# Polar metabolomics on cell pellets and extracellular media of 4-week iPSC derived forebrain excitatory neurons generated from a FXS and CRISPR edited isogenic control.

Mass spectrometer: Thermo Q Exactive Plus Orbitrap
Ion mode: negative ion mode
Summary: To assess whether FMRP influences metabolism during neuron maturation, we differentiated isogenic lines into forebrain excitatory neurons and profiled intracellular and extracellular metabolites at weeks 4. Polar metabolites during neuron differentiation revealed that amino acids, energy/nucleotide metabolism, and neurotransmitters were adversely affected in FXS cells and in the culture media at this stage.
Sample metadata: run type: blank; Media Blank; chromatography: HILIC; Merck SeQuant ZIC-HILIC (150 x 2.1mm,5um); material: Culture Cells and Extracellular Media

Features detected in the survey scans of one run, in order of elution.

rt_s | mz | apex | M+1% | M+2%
4 | 176.046 | 6.5e5 | - | -
4 | 148.062 | 5.4e5 | - | -
4 | 122.071 | 5.1e5 | - | -
4 | 147.055 | 4.0e5 | - | -
4 | 108.032 | 3.9e5 | - | -
4 | 168.041 | 3.0e5 | - | -
4 | 99.055 | 2.8e5 | - | -
4 | 160.070 | 2.8e5 | - | -
4 | 231.100 | 2.1e5 | - | -
4 | 160.087 | 2.1e5 | - | -
4 | 206.068 | 2.1e5 | - | -
4 | 220.084 | 2.0e5 | - | -
4 | 249.090 | 1.9e5 | - | -
4 | 221.068 | 1.9e5 | - | -
4 | 241.121 | 1.9e5 | - | -
4 | 129.045 | 1.8e5 | - | -
4 | 215.105 | 1.7e5 | - | -
4 | 273.111 | 1.6e5 | - | -
4 | 280.096 | 1.6e5 | - | -
4 | 257.080 | 1.5e5 | - | -
4 | 263.105 | 1.4e5 | - | -
4 | 232.120 | 1.3e5 | - | -
4 | 252.089 | 1.3e5 | - | -
4 | 283.095 | 1.3e5 | - | -
5 | 123.019 | 1.1e6 | - | -
5 | 185.083 | 1.0e6 | - | -
5 | 210.078 | 1.0e6 | - | -
5 | 165.077 | 8.5e5 | - | -
5 | 76.003 | 8.3e5 | - | -
5 | 166.061 | 7.5e5 | - | -
5 | 139.050 | 7.1e5 | - | -
5 | 188.057 | 7.0e5 | - | -
5 | 110.024 | 6.9e5 | - | -
5 | 162.078 | 6.6e5 | - | -
5 | 146.054 | 6.4e5 | - | -
5 | 178.061 | 5.7e5 | - | -
5 | 179.057 | 5.7e5 | - | -
5 | 158.035 | 5.7e5 | - | -
5 | 151.062 | 5.4e5 | - | -
5 | 142.040 | 5.3e5 | - | -
